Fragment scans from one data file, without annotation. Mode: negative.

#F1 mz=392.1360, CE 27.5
ProductMz  RelativeIntensity
61.9872  100.0
161.0239  13.2
329.1402  24.9

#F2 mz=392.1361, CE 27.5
ProductMz  RelativeIntensity
59.0126  6.6
61.9872  100.0
161.0238  4.2
329.1401  14.5

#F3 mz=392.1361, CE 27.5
ProductMz  RelativeIntensity
59.0126  2.3
61.9872  6.6
64.0181  5.9
65.9974  9.3
66.0337  0.7
78.0337  0.7
83.0127  0.8
90.0340  0.6
94.0288  2.3
95.0129  1.4
97.0650  1.0
105.0335  0.7
106.0291  1.8
107.0129  1.6
122.0240  7.4
123.0079  1.8
123.0325  1.1
133.0165  1.1
133.0288  7.4
134.0239  2.4
134.0360  0.7
137.0241  0.8
139.0397  0.7
149.0237  2.2
150.0190  5.9
150.0314  1.3
161.0240  0.7
162.0191  6.9
165.0063  0.7
176.0110  1.1
177.0189  11.8
178.0120  1.7
180.0299  1.6
206.0094  2.4
224.0201  6.9
392.1359  100.0

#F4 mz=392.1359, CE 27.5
ProductMz  RelativeIntensity
59.0126  9.1
61.9872  100.0
161.0239  15.9
329.1403  36.8
330.1432  4.2

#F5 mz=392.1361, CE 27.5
ProductMz  RelativeIntensity
59.0126  9.8
61.9872  100.0
119.0495  8.8
161.0237  6.5
163.0395  13.8
329.1401  15.2

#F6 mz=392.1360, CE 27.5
ProductMz  RelativeIntensity
64.0181  6.0
65.9974  8.3
66.0335  0.5
78.0336  0.7
83.0126  0.8
85.0285  0.8
94.0290  2.0
95.0128  0.9
97.0650  1.2
105.0340  0.6
106.0288  1.4
107.0128  1.2
120.0083  0.5
122.0239  6.8
123.0079  1.9
123.0323  0.8
133.0168  0.9
133.0288  5.7
134.0238  2.7
134.0326  0.5
137.0236  1.0
148.0154  0.5
149.0238  2.6
150.0189  5.5
150.0317  1.3
152.0348  0.6
161.0117  0.6
162.0193  6.9
165.0059  0.8
176.0105  1.0
177.0190  11.7
178.0131  2.4
180.0294  1.1
206.0092  2.1
224.0199  7.0
392.1359  100.0

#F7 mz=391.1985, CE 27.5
ProductMz  RelativeIntensity
59.0126  100.0
71.0127  13.1
85.0285  4.5
89.0234  5.9
101.0234  8.8
113.0235  6.6
133.0289  4.5
161.0239  9.0
161.0448  12.0
221.0665  8.9
331.1770  9.4

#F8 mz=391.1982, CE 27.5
ProductMz  RelativeIntensity
59.0126  100.0
71.0127  6.4
89.0233  6.1
101.0235  4.6

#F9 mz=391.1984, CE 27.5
ProductMz  RelativeIntensity
59.0126  100.0
71.0127  6.0
89.0234  8.5
135.0446  4.1
161.0238  4.4

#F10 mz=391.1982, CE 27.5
ProductMz  RelativeIntensity
59.0126  100.0
71.0127  8.0
89.0233  7.4
101.0235  4.6
135.0444  7.6
161.0239  7.2
179.0350  4.2
311.0961  6.3

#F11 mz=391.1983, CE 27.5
ProductMz  RelativeIntensity
59.0126  100.0
71.0127  17.7
73.0284  10.0
85.0284  4.6
89.0234  14.2
101.0235  14.0
113.0236  7.9
119.0342  5.2
161.0450  4.4
187.1337  5.7
349.1873  12.6

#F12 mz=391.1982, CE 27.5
ProductMz  RelativeIntensity
59.0126  100.0
71.0127  8.0
89.0233  7.4
101.0235  4.6
135.0444  7.6
161.0239  7.2
179.0350  4.2
311.0961  6.3

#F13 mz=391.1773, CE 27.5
ProductMz  RelativeIntensity
59.0127  86.4
61.9872  36.1
117.0338  25.5
119.0495  6.9
145.0289  100.0
146.0322  4.6
161.0240  10.1
329.1400  12.8
331.1502  14.1
391.1770  58.4

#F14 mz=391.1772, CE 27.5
ProductMz  RelativeIntensity
59.0126  75.2
61.9872  31.2
75.0076  100.0
145.0289  5.8
161.0238  5.2
163.0395  5.5
315.1606  19.8
331.1554  5.4

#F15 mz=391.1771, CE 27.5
ProductMz  RelativeIntensity
59.0126  100.0
61.9872  15.8
71.0126  4.2
75.0076  48.9
83.0491  4.5
133.0289  7.6
137.0238  4.5
145.0288  9.7
161.0239  19.8
161.0606  8.7
315.1608  14.6
331.1526  32.5
391.1759  6.6

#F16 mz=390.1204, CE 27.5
ProductMz  RelativeIntensity
57.0334  2.1
59.0126  6.2
64.0181  4.7
65.0021  0.6
65.9974  13.6
66.0337  1.0
70.0005  1.0
78.0339  1.4
83.0128  1.1
83.0492  0.7
94.0287  3.4
95.0128  1.8
105.0335  0.7
106.0291  1.2
107.0129  1.9
120.0083  0.6
121.0162  0.6
122.0240  9.4
123.0081  2.2
133.0164  1.2
133.0287  6.3
134.0240  2.5
148.0155  1.4
149.0238  2.0
150.0193  6.3
160.0034  0.6
161.0113  0.6
161.0237  1.1
162.0192  5.0
176.0111  1.7
177.0189  14.8
178.0126  2.2
206.0094  2.4
224.0203  1.2
331.1766  0.7
390.1202  100.0

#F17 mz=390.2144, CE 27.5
ProductMz  RelativeIntensity
59.0126  32.9
61.9872  100.0
177.0186  4.2

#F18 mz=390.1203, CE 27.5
ProductMz  RelativeIntensity
59.0126  45.1
61.9871  3.3
64.0181  5.9
65.9973  10.8
71.0126  2.7
94.0287  3.0
107.0129  2.2
117.0338  2.7
118.0368  1.9
119.0497  2.7
122.0239  7.4
123.0082  2.6
133.0287  9.8
134.0240  3.3
145.0288  11.9
146.0323  7.0
149.0240  3.3
150.0190  4.9
161.0241  2.8
162.0178  4.9
163.0396  1.9
177.0187  14.8
178.0143  2.3
206.0097  3.5
217.0028  2.0
224.0202  8.9
331.1763  3.0
390.1203  100.0

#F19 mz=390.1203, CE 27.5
ProductMz  RelativeIntensity
57.0334  2.1
59.0127  14.8
64.0181  4.6
65.9974  12.4
66.0337  1.0
71.0128  0.8
78.0338  1.2
83.0128  1.0
83.0492  1.0
94.0288  3.3
95.0128  1.5
106.0290  0.8
107.0129  1.6
121.0159  0.8
122.0241  8.3
123.0082  2.4
133.0164  1.4
133.0287  8.0
134.0244  2.3
148.0160  1.0
149.0236  1.7
150.0192  6.4
161.0240  4.0
161.0451  0.8
162.0192  5.9
176.0115  1.4
177.0190  15.3
178.0125  2.3
206.0096  2.3
224.0204  1.5
331.1771  1.0
390.1204  100.0

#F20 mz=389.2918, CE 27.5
ProductMz  RelativeIntensity
59.0127  100.0

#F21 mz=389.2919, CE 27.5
ProductMz  RelativeIntensity
59.0126  100.0

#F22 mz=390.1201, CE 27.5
ProductMz  RelativeIntensity
59.0126  55.8
61.9872  15.0
64.0181  7.1
65.9974  12.3
71.0127  2.5
75.0076  5.3
94.0288  3.4
117.0339  4.5
122.0241  7.7
123.0079  2.4
133.0289  13.1
134.0235  2.8
145.0289  20.2
149.0240  2.7
150.0190  4.8
161.0237  3.4
162.0184  4.3
177.0190  14.4
178.0127  2.4
206.0093  3.1
224.0201  10.1
330.1419  2.9
331.1787  2.4
332.1587  3.6
390.1203  100.0

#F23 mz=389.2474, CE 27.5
ProductMz  RelativeIntensity
59.0127  100.0
71.0126  10.8
89.0237  7.0
101.0233  6.0
113.0236  4.8
119.0340  4.6
161.0450  4.1
252.0800  5.0
282.2536  4.2
328.9284  4.2
329.1617  9.0

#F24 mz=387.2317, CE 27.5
ProductMz  RelativeIntensity
59.0126  75.2
67.0165  11.2
71.0126  14.0
121.0287  100.0
123.9470  12.3

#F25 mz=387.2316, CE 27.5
ProductMz  RelativeIntensity
59.0127  100.0
71.0127  16.9
71.0724  25.8
89.0237  11.0
141.0161  11.0
161.0450  10.5
251.3044  11.2
327.1474  16.5

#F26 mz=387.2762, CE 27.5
ProductMz  RelativeIntensity
59.0126  100.0
253.2178  7.4

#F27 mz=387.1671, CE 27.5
ProductMz  RelativeIntensity
59.0126  65.3
71.0127  13.8
89.0234  11.0
101.0232  8.1
113.0236  4.0
119.0341  4.8
163.1123  32.4
164.1151  2.8
387.1671  100.0

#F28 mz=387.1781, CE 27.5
ProductMz  RelativeIntensity
59.0126  100.0
61.9872  61.6

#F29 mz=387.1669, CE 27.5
ProductMz  RelativeIntensity
59.0126  92.8
71.0127  41.6
73.0284  40.1
83.0128  7.5
85.0284  13.8
87.0077  5.6
89.0234  26.2
101.0235  45.8
113.0236  13.9
119.0342  18.4
161.0450  35.6
165.0917  9.4
225.1496  7.6
301.1663  100.0
302.1697  9.2
343.1777  7.9
345.1561  5.4
387.1645  11.1

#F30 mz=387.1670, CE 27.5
ProductMz  RelativeIntensity
59.0127  100.0
71.0127  13.0
89.0234  9.4
101.0235  9.5
113.0236  4.2
125.0237  21.5
161.0452  4.1
163.1124  26.6
327.1453  5.1
387.1671  69.2

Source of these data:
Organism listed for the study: Michelia maudiae
Instrument: Q Exactive
Title: Reference metabolome of Michelia maudiae, several tissues, redundant spectra removed
